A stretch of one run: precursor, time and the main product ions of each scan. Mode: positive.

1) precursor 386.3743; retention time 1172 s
-----
    328.389 100
    368.400 12
    369.369 11
    341.272 11
    323.297 4
-----

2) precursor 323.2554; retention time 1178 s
-----
    305.322 100
    268.238 38
    267.192 14
    97.048 9
    263.248 9
    265.264 8
    306.225 8
    245.252 6
    281.251 6
    183.228 5
-----

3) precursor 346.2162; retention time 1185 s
-----
    207.050 100
    311.139 59
    233.193 14
    313.067 9
    329.263 8
    176.129 8
    223.117 8
    261.245 7
    304.152 7
    310.317 6
-----

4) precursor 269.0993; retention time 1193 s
-----
    251.217 100
    233.231 75
    149.116 18
    123.100 10
    111.102 9
    163.151 8
    193.205 8
    167.174 7
    137.137 6
    177.201 6
-----

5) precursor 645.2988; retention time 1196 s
-----
    465.234 100
    286.990 53
    645.297 20
-----

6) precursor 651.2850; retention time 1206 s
-----
    595.283 100
    633.417 72
    577.145 20
    616.553 11
    548.247 11
    593.479 10
    591.420 9
    634.473 9
    521.262 7
    608.290 6
-----

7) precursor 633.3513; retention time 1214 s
-----
    216.123 100
    633.350 65
    419.230 55
    123.117 20
    136.052 18
    383.253 12
    570.349 7
    597.375 7
    100.076 4
-----

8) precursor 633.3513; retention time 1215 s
-----
    597.429 100
    419.254 50
    216.111 26
    567.499 8
    383.229 7
    570.599 5
-----

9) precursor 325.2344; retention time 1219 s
-----
    325.235 100
    265.988 4
    269.173 3
    307.263 3
    171.150 3
    225.222 3
    109.101 3
    268.170 2
    95.084 2
    114.091 2
-----

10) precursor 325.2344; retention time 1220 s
-----
    307.290 100
    289.327 23
    265.291 11
    253.319 11
    267.203 10
    241.180 9
    269.262 8
    114.139 7
    283.202 7
    268.312 7
-----

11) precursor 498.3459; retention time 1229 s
-----
    480.412 100
    437.248 25
    184.022 16
    481.445 15
    185.100 6
    186.047 6
-----

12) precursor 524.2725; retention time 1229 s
-----
    524.272 100
    184.073 39
    185.077 10
    167.980 9
    186.077 7
    463.221 6
    481.228 4
    185.990 3
-----

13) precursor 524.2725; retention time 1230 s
-----
    506.500 100
    463.246 93
    184.076 65
    507.549 57
    185.016 27
    479.496 22
    464.351 21
    186.102 14
    167.968 14
    515.919 9
-----

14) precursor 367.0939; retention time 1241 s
-----
    349.308 100
    245.153 88
    149.059 84
    349.273 82
    128.953 36
    285.180 34
    269.153 27
    123.116 25
    235.998 25
    212.924 24
-----

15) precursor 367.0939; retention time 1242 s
-----
    349.336 100
    309.130 68
    340.085 26
    307.363 10
    279.197 9
    321.355 9
    335.353 7
    123.112 6
    311.305 4
    285.294 4
-----

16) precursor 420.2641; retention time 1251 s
-----
    402.304 100
    403.178 37
    361.281 15
    375.309 14
    363.320 13
    377.173 11
    360.274 10
    275.286 10
    321.383 8
    388.407 8
-----

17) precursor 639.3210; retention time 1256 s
-----
    611.441 100
    583.353 15
    369.261 10
    621.438 5
    433.229 4
-----

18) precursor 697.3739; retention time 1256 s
-----
    639.320 100
    611.324 53
    369.182 33
    697.373 18
    583.258 15
    433.155 11
    590.546 7
    305.263 6
    177.105 6
    458.248 6
-----

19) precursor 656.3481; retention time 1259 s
-----
    639.547 100
    638.462 23
    598.557 18
    371.374 17
    545.064 16
    571.366 16
    553.333 15
    541.692 12
    620.484 11
    177.098 10
-----

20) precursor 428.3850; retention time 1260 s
-----
    341.040 100
    319.031 68
    411.344 50
    410.357 31
    365.402 29
    270.231 21
    309.283 21
    370.660 19
    269.294 15
    359.108 12
-----

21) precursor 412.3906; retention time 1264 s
-----
    242.094 100
    128.954 54
    301.138 48
    301.107 40
    349.330 32
    273.182 32
    285.201 26
    356.290 24
    235.117 23
    96.008 23
-----

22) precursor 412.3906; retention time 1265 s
-----
    395.387 100
    394.335 74
    352.324 44
    367.374 32
    301.162 27
    348.424 23
    366.423 19
    313.196 15
    369.350 12
    299.222 11
-----

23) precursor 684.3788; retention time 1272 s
-----
    639.320 100
    611.326 86
    369.182 63
    583.258 25
    433.153 18
    181.026 6
    377.091 6
    621.309 6
    527.195 6
    555.264 6
-----

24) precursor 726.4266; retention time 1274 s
-----
    639.403 100
    544.573 15
    667.640 14
    650.403 10
    666.681 9
    708.595 8
    628.729 6
    641.003 6
    668.660 6
    627.807 4
-----

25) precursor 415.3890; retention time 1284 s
-----
    352.346 100
    336.364 52
    335.351 42
    142.070 25
    397.399 24
    212.029 21
    210.184 15
    398.391 14
    226.197 13
    399.392 12
-----

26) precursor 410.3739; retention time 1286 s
-----
    350.390 100
    352.420 27
    392.423 19
    393.308 10
    369.089 5
    148.152 5
-----

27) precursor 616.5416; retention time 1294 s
-----
    616.540 100
    140.143 14
    503.414 8
    504.416 7
    141.147 6
    476.402 4
    461.413 3
    477.405 3
    502.414 3
    462.417 3
-----

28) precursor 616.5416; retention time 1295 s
-----
    503.431 100
    504.467 97
    476.431 34
    477.524 30
    502.591 30
    505.488 17
    607.976 13
    461.481 10
    599.455 9
    462.438 9
-----

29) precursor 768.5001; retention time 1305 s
-----
    453.334 100
    571.376 77
    721.559 72
    481.463 62
    399.290 49
    371.318 33
    709.577 27
    722.716 20
    693.543 19
    751.622 12
-----

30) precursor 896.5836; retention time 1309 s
-----
    764.620 100
    581.398 61
    699.538 39
    481.371 33
    298.116 14
    399.382 11
    599.542 10
    499.404 9
    682.584 9
    406.334 8
-----

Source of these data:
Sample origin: Homo sapiens
MS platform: LTQ Orbitrap Velos
This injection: method: lipidomics LC-MS/MS, positive mode, HSS T3, LTQ Orbitrap Velos; treatment: icMERS-CoV infection; time: 48 h; material: primary lung fibroblasts
Dataset: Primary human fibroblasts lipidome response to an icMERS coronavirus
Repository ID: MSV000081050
